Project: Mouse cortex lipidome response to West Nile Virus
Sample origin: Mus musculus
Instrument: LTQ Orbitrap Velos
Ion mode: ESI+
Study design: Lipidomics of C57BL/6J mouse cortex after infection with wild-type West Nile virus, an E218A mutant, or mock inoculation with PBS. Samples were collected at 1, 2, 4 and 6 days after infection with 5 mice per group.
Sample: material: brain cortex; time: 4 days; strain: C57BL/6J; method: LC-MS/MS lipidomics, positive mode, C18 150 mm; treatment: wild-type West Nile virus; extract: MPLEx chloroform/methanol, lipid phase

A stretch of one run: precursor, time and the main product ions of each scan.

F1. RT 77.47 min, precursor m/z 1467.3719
high: [531.5334, 667.7583, 892.0322, 917.9126, 1049.9235, 1121.2622, 1232.2296, 1393.3324, 1405.4586, 1407.2594, 1414.8551, 1448.4989, 1449.7373]
top: [475.2246, 545.9550, 853.4728, 887.7899, 1119.5588, 1326.2252, 1412.8358, 1422.1262, 1450.4661]

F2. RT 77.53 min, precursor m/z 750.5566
low: [184.0214]
mid: [350.2130, 361.3691, 385.3889, 386.3539, 387.3467, 627.7073, 652.5303, 665.6470, 687.2941, 690.6702, 692.7738, 705.7411, 707.4835, 731.7811, 733.8527]
high: [365.2464, 366.3462]
top: [364.3715, 390.2593, 609.7125, 732.7064]

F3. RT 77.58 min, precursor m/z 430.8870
low: [208.8773, 210.9428, 311.3194, 343.1452, 413.3962]
high: [318.9146]
top: [320.8831]

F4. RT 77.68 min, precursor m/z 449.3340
low: [148.9170, 304.3614, 308.1364, 335.3344, 347.3961, 364.8970, 390.2228, 414.3762, 421.9089, 440.1327]
mid: [142.1427, 290.1704, 291.1766, 346.7704, 361.3317, 386.1859, 391.2692, 403.2878, 432.2158]
high: [141.0949, 389.3368]
top: [431.3648]

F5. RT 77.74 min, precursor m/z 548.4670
low: [341.4143, 416.9022, 431.3513, 435.3918, 436.3345, 463.2984, 474.3113, 503.3542, 511.0362, 512.7889, 532.3459]
mid: [305.1255, 306.2230, 488.2891, 489.2827, 490.2744, 491.2285, 540.1212]
high: [264.2183, 475.3055, 531.5073]
top: [530.5942]

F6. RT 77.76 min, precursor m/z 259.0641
low: [81.0886, 90.0793, 145.1794, 147.1599, 164.1965, 183.2169, 211.1736]
mid: [159.9874, 171.1427, 173.0900, 180.0944, 201.2300, 223.0960, 231.1696]
high: [159.1323, 203.2215, 213.2123, 217.2575, 242.1893]
top: [156.9690, 199.0993, 241.2215]

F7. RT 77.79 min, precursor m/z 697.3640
low: [316.0833, 413.3116, 483.4136, 551.5840, 572.4843, 609.3525, 623.4589]
mid: [305.2520, 340.0527, 451.3204, 535.3487, 567.4436, 577.6440, 612.4406, 637.4772, 639.1816, 678.4932]
high: [311.2689, 323.3774, 679.4453, 680.5556]
top: [599.6124]

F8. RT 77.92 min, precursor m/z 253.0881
low: [95.1230, 122.9935, 125.0619, 155.1629, 163.0327, 174.9590, 177.0352, 179.0573, 191.0966, 196.1783, 208.1607, 210.0777, 217.2642, 225.1771]
mid: [169.0028, 195.0147, 197.2505, 207.2476, 236.0500]
high: [193.0387]
top: [210.9402, 235.1362]

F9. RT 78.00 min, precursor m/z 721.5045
mid: [387.3280, 425.3560, 445.2160, 473.3778, 517.3530, 577.6334, 606.6847, 633.5106, 639.5642, 647.4568, 678.9703, 686.3867, 691.4246]
high: [183.9960, 580.7302, 636.0056, 685.7330, 689.6146, 703.8470]
top: [661.5289, 703.1553, 704.5098]

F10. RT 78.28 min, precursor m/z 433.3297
low: [320.9177, 322.9156]
mid: [208.9524, 210.9495]
top: [98.9840]

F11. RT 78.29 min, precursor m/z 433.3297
low: [208.8818, 275.0486, 415.3857, 416.3513]
mid: [210.9075, 318.9072]
top: [320.8751, 322.8105]

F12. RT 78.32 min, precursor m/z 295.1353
low: [123.1296, 125.0005, 149.0927, 153.0802, 157.1389, 159.0982, 177.1311, 193.1466, 195.0784, 221.1040, 223.1756, 225.1170, 235.1597, 236.1288, 239.0440, 253.1783, 259.1218, 267.2620]
mid: [237.1173, 249.2371, 278.1923]
top: [277.2551]

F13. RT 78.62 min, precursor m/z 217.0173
low: [81.0518, 91.0052, 111.0722, 114.9536, 134.9865, 137.1707, 149.9517, 158.0039, 161.0696, 163.1675, 189.2245]
mid: [129.0754, 147.1565, 175.0829]
high: [155.1515, 173.0869]
top: [157.1258, 199.0919]

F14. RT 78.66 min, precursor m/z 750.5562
low: [184.1156, 410.0580, 508.4976, 618.6028, 665.8340, 674.6908, 731.8622]
mid: [361.2367, 366.2935, 386.3188, 387.2733, 652.6663, 665.1825, 690.5930, 692.4049, 733.5276]
high: [364.2001, 365.3483, 707.6615, 732.6941]
top: [390.3204, 609.6195]

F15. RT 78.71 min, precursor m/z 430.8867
low: [210.9725, 311.3811, 343.1140, 412.3030, 413.2863]
mid: [208.9142]
high: [318.9190]
top: [320.8801]

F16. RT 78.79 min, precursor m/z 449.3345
high: [109.0295, 126.0669, 167.1253, 168.8937, 173.1276, 258.8770, 278.0046, 373.4178, 395.4861]
top: [149.0231]

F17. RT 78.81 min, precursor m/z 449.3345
low: [141.1450, 289.1634, 293.1631, 308.1574, 345.0341, 375.4499, 387.2617, 404.1207]
mid: [309.2266, 346.8231, 359.3946, 361.1225, 365.0668, 389.3073, 390.2098, 391.1700, 413.3811, 433.2876]
high: [290.1428, 291.2630, 432.4547]
top: [431.3950]

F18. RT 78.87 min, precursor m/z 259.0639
low: [95.0744, 128.9792, 138.9628, 175.0152, 185.2123, 187.0136, 199.1591, 205.1596, 231.1313]
mid: [137.1443, 161.0212, 177.1628, 182.9926, 197.8636, 201.1331, 203.1837, 216.1943, 217.1149, 230.2292]
high: [213.2054, 242.0720]
top: [241.0542]

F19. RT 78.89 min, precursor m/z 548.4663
low: [341.3979, 435.4760, 460.5399, 461.3176, 464.2889, 489.2875, 503.4917, 505.1330, 518.7397]
mid: [305.1392, 306.2275, 418.2971, 436.3460, 463.2421, 488.3234, 490.2343, 513.3779, 532.0339]
high: [475.4168, 531.3808, 540.2019]
top: [530.5479]

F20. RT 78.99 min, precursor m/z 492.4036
low: [404.3009, 407.0763, 432.4316, 433.6658, 435.1342, 446.5367]
mid: [474.3613, 475.3055]
top: [447.3221]

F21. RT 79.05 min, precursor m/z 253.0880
low: [99.1167, 125.1471, 143.1652, 156.1905, 159.1411, 165.1605, 169.0842, 179.1970, 236.2141]
mid: [123.0981, 141.0903, 155.0606, 157.0799, 175.0497, 177.0982, 207.1922, 217.0933, 225.0885]
high: [193.0386, 195.1053]
top: [211.0844, 235.2191]

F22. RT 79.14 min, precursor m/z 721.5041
low: [183.9956, 371.2408, 419.1650, 459.4275, 493.3748, 533.5228, 538.8019, 565.1625, 580.5996, 588.7018, 615.3350, 639.3300, 647.5365, 677.5817, 712.2744]
mid: [636.3542, 660.9747, 661.5923, 663.3448, 703.6487, 704.5953]
top: [721.5109]

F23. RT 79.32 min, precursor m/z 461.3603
mid: [141.1243, 195.0921, 255.0556, 265.1401, 269.2492, 319.2235, 321.3540, 329.2355, 373.2350, 385.1848, 387.1500, 401.3071, 402.2521, 415.2410, 418.2866, 419.2153, 420.2329]
high: [289.0729, 303.1759, 403.3634, 444.4643]
top: [443.3897]

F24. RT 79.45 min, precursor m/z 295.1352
low: [97.1195, 123.0942, 151.1595, 162.9581, 165.2029, 183.2114, 193.1507, 199.2145, 207.1322, 217.2727, 239.2074, 252.2552, 253.1929, 259.1077, 287.1893]
mid: [179.1277, 221.2162, 235.1799, 237.1499, 249.2048, 278.2135]
top: [277.1641]

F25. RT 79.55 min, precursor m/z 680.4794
mid: [351.1140, 380.2331, 404.1391, 436.4383, 440.6544, 477.1924, 510.6841, 511.6649, 568.8702, 595.9111, 608.3732, 617.3916, 620.4800, 634.5170, 635.2709, 645.4091]
high: [594.9398, 622.2958, 661.7685]
top: [624.3633, 662.6255, 663.6039]

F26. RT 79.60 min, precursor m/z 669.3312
mid: [284.2471, 339.9579, 415.2137, 441.1022, 455.5371, 459.2695, 495.2487, 499.2535, 543.5905, 550.8354, 581.5375, 633.3678, 639.3278]
high: [283.2801, 295.1855, 311.2745, 584.1345, 609.3660, 650.7050, 651.7068, 652.4321]
top: [610.9775]

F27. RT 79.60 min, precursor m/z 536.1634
low: [221.0831, 239.0936, 341.0161, 417.8535, 503.1062]
mid: [167.0549, 223.0628, 344.9751, 359.0278, 476.8693]
high: [149.0444, 415.0351]
top: [281.0502, 299.0608]

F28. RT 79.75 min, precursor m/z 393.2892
low: [155.0247, 179.1203, 197.1319, 211.0609, 261.2536, 279.1341, 289.2092, 293.2355, 304.1525, 308.0530, 311.0479, 331.2469, 351.2627]
mid: [263.1856, 275.2723, 281.1446, 287.2594, 327.3612, 329.3210, 335.3060]
high: [333.2953]
top: [375.2901]

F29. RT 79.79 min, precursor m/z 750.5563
low: [366.2822, 634.3421, 706.8934, 714.5171, 715.6160]
mid: [361.2231, 364.2962, 365.2063, 385.1144, 386.2054, 387.3225, 652.5841, 665.1869, 667.9077, 690.6787, 691.8712, 731.6647, 733.5928]
high: [707.6448, 732.6208]
top: [390.2520, 609.5435]

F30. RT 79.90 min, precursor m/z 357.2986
low: [133.0440, 169.1898, 183.1292, 197.2068, 233.2739, 254.1915, 261.2036, 267.1342, 272.0565, 282.1121, 297.1865, 325.2269, 329.1942]
mid: [209.1313, 225.1931, 227.2337, 269.1329, 283.1587, 313.0580]
high: [245.1920, 339.3756]
top: [357.2959]

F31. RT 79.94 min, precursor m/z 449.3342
low: [123.1148, 323.1695, 349.2217, 362.3101, 377.3315, 408.2715]
mid: [85.1216, 137.0122, 141.1581, 263.1800, 289.1083, 290.2306, 291.2444, 307.2846, 308.3210, 347.1104, 361.3348, 432.2905]
high: [363.9722, 389.2664, 391.2409]
top: [431.3365]

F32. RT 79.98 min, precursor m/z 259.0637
low: [113.0949, 157.9362, 159.0026, 163.0414, 174.0640, 175.0926, 181.0900, 197.2544, 231.9851]
mid: [125.0839, 155.1006, 156.8916, 169.0149, 172.9825, 212.9804, 215.0122, 230.2782, 242.2765]
high: [199.1793, 201.0962, 216.9865]
top: [241.2326]

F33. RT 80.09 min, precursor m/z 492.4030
low: [270.2435, 407.2046, 418.2257, 429.1190, 446.5019]
mid: [432.2950, 474.3600, 475.3177]
top: [447.3597]

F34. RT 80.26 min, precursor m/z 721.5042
mid: [515.3023, 589.5254, 609.2841, 659.2931, 687.2317]
high: [365.1371, 465.2216, 483.1735, 511.2801, 549.1002, 623.5513, 636.2281, 636.9786, 647.2030, 663.4229, 675.2219]
top: [184.0185, 580.5884, 633.4924, 661.2219, 702.9700, 703.7927]

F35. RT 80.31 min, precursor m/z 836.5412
low: [184.1573, 298.1726, 331.2639, 513.5688, 634.4418, 636.6456, 714.3175, 748.8445, 749.6652, 776.5587, 778.5450, 800.6604, 802.6517, 818.7314]
mid: [487.4628, 508.3652, 552.3066, 738.8357, 751.5332, 777.6086, 793.5338]
top: [651.6835]

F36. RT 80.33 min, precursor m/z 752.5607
low: [357.2712, 414.3376, 486.3664, 595.5602, 647.4705, 654.6429, 691.4338, 694.5229, 707.1206, 708.4354, 716.0314]
mid: [361.2365, 389.3604, 611.7139, 667.3506, 692.5544, 693.8116, 709.6324, 735.5122]
high: [364.3110, 734.5123]
top: [392.3447]

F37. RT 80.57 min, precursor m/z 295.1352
low: [122.9899, 137.1317, 149.1891, 157.1946, 181.0094, 207.1192, 209.1035, 211.1494, 239.1475, 249.2665, 251.0060, 253.1988, 267.2590]
mid: [179.0992, 235.1576, 237.1600, 278.2255]
top: [277.1534]

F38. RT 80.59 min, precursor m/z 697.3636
low: [437.3612]
mid: [312.3092, 340.0098, 455.2058, 573.5386, 600.1957, 609.9642, 619.6125, 623.5240, 637.4381, 639.0481, 639.7498, 655.6019, 661.4176, 667.1500, 678.8315]
high: [311.3295, 323.3545, 577.6215, 679.7692, 680.4891]
top: [599.5929]

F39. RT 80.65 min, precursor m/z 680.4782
mid: [409.3059, 489.4848, 500.2408, 528.2202, 535.2695, 550.3714, 558.4158, 562.5555, 575.5469, 592.6840, 608.1520, 608.9201, 619.2173, 622.3635, 637.6183, 644.1177, 671.7041]
high: [595.2932, 620.4838]
top: [624.4260, 662.4984, 663.5612]

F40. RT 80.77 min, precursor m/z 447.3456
low: [99.1366, 148.9545, 387.2598, 389.3247, 430.3889]
mid: [307.1720, 429.4709]
top: [141.0592, 289.0987]

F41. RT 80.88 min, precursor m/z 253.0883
low: [99.0730, 132.9954, 151.1006, 164.1738, 177.0063, 179.1383, 183.0116, 191.1627, 194.1519, 195.1101, 197.1000, 207.9500, 209.1219, 225.2527, 236.1765]
mid: [165.0883, 175.0055, 193.0705, 207.0411, 217.1948]
top: [211.0067, 235.2107]

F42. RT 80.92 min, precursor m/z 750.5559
low: [676.4340]
mid: [364.2664, 365.2978, 366.2472, 386.3037, 387.3088, 606.7413, 616.9261, 620.3189, 665.2183, 668.7628, 689.7061, 690.6191, 691.9807, 692.6564, 705.5435, 715.8925, 732.0066]
high: [390.2156, 707.7262]
top: [609.5134, 732.6959]

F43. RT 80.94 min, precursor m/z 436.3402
low: [100.1118, 100.9892, 149.0222, 155.8977, 164.0063, 180.0240, 181.0355, 212.9462]
mid: [210.9497]
top: [98.9840]

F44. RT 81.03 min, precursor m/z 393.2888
low: [148.8790, 233.0861, 269.1666, 275.0027, 305.3058, 309.2713, 336.2664, 347.1303, 384.6921]
mid: [213.2186, 279.2240, 281.0258, 294.1205, 311.0572, 319.3005, 335.2578, 348.9208, 351.1508, 357.3164, 376.1356]
high: [333.1348]
top: [375.2533]

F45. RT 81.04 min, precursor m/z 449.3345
high: [138.8402, 212.8190, 264.8147, 339.9164]
top: [95.0853, 109.1007, 123.1163, 270.0347, 403.7849]

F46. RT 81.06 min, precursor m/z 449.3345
low: [237.0887, 267.0320, 325.3172, 363.0799, 390.2249]
mid: [141.1752, 142.1302, 290.2611, 291.1719, 308.1571, 309.2194, 319.2430, 337.2251, 345.1339, 361.3060, 364.1481, 389.3217, 391.2299, 403.0955, 413.3573]
high: [432.3579]
top: [431.4131]

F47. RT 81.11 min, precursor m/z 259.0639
low: [118.0256, 171.0612, 173.9735, 195.2117, 216.2405, 226.2272]
mid: [116.1047, 135.1456, 156.9675, 162.9186, 169.1394, 177.0673, 185.1425, 213.1329, 215.1333, 242.2653]
high: [199.0919, 201.1983, 231.1338, 240.2791, 241.2911]
top: [217.0663]

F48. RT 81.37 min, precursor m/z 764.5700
low: [184.0203, 679.5159, 703.9388, 704.7632, 706.0446, 707.0098, 747.5576]
mid: [746.4113]
top: [623.5621]

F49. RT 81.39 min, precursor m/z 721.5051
mid: [184.0492, 283.2390, 367.2469, 381.0790, 383.1376, 457.1696, 501.4034, 533.5116, 559.3604, 604.7332, 631.3391, 633.4545, 663.4938, 689.5930, 690.3666, 713.0127]
high: [595.4818, 623.5063, 636.0280, 661.6250, 703.0126]
top: [703.9054]

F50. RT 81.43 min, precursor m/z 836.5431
low: [215.0735, 389.2956, 487.1870, 553.3168, 554.6577, 577.6168, 615.5378, 695.5852, 701.8633, 762.7843, 764.3571, 776.7644, 778.5885, 792.7072, 793.6423, 819.7266]
mid: [552.3744, 749.6572, 751.4860, 777.5936, 818.6152]
top: [651.5750]

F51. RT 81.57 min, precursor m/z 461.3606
low: [139.0953, 361.1410, 427.3023, 442.6579]
mid: [181.0455, 303.2825, 321.2107, 365.2815, 373.3368, 375.9860, 387.0676, 401.3228, 405.2582, 417.4719, 426.2845]
high: [141.1305, 255.1593, 289.1705, 329.1913, 403.3327, 444.3466]
top: [443.3611]

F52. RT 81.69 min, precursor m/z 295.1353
low: [109.1212, 123.0964, 165.1809, 177.1328, 179.0373, 181.1262, 193.1139, 207.0869, 209.2190, 219.0967, 221.1261, 225.2251, 253.1891, 259.1548, 267.2115]
mid: [235.1468, 237.0812, 278.2325]
top: [277.1620]

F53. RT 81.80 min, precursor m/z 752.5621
low: [390.4053, 393.7103, 479.1627, 612.4576, 653.8817, 692.6165, 693.7968, 694.7087, 706.2985, 708.6598, 716.2462, 732.8768, 734.0348]
mid: [389.3300, 611.7148, 667.3396, 709.6389, 735.6101]
high: [361.2311, 364.2784, 734.7443]
top: [392.3575]

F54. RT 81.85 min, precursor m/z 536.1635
low: [221.0833, 223.0634, 239.0954, 341.0182, 417.8579, 476.8715, 503.1052]
mid: [167.0551, 344.9759, 359.0273]
high: [149.0446, 415.0357]
top: [281.0508, 299.0611]

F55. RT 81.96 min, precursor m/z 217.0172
low: [183.1659]
mid: [111.1032, 123.1137, 130.0880, 147.1622, 156.0975, 157.8353, 182.1047]
high: [155.1481, 173.2013, 174.8999]
top: [157.1267, 199.0128]

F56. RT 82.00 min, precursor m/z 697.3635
low: [305.3112, 519.3214, 523.4550, 535.3165, 573.5427, 595.5927, 612.3265, 614.8803, 623.3848, 629.9928, 638.9382, 639.5824, 653.5768]
mid: [311.3536, 577.6860, 609.3660, 637.3391, 670.1133]
high: [323.3823, 679.3786, 680.4063]
top: [599.6409]

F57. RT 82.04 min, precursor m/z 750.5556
mid: [361.3148, 364.3519, 365.3411, 366.3168, 386.3104, 387.3669, 539.2480, 652.7030, 663.6976, 668.4800, 673.5986, 689.7816, 692.6777, 705.6526, 731.9125, 733.5327]
high: [390.3774, 665.3710, 690.6625, 707.6404, 732.7314]
top: [609.6458]

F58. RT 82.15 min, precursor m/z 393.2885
low: [202.1815, 267.0604, 281.1742, 287.1265, 290.2816, 293.2148, 331.3451]
mid: [123.0914, 193.0504, 217.1971, 243.0799, 249.0433, 305.2302, 319.0516, 334.2191, 347.3536, 351.3596, 365.3460, 384.3317]
high: [333.2669, 348.2437]
top: [375.2911]

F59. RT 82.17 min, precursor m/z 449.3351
high: [143.0798, 150.0934, 150.8573, 313.1416, 383.1906]
top: [149.0222, 301.1306]

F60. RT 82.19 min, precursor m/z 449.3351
low: [364.0725, 405.4281]
mid: [142.1157, 179.1061, 275.2177, 289.2421, 295.1508, 308.0936, 347.1326, 361.1937, 367.1464, 368.3612, 369.2703, 387.4242, 390.4631, 391.1862, 392.2675, 413.4558]
high: [291.1487, 389.3116, 432.2472]
top: [431.3734]
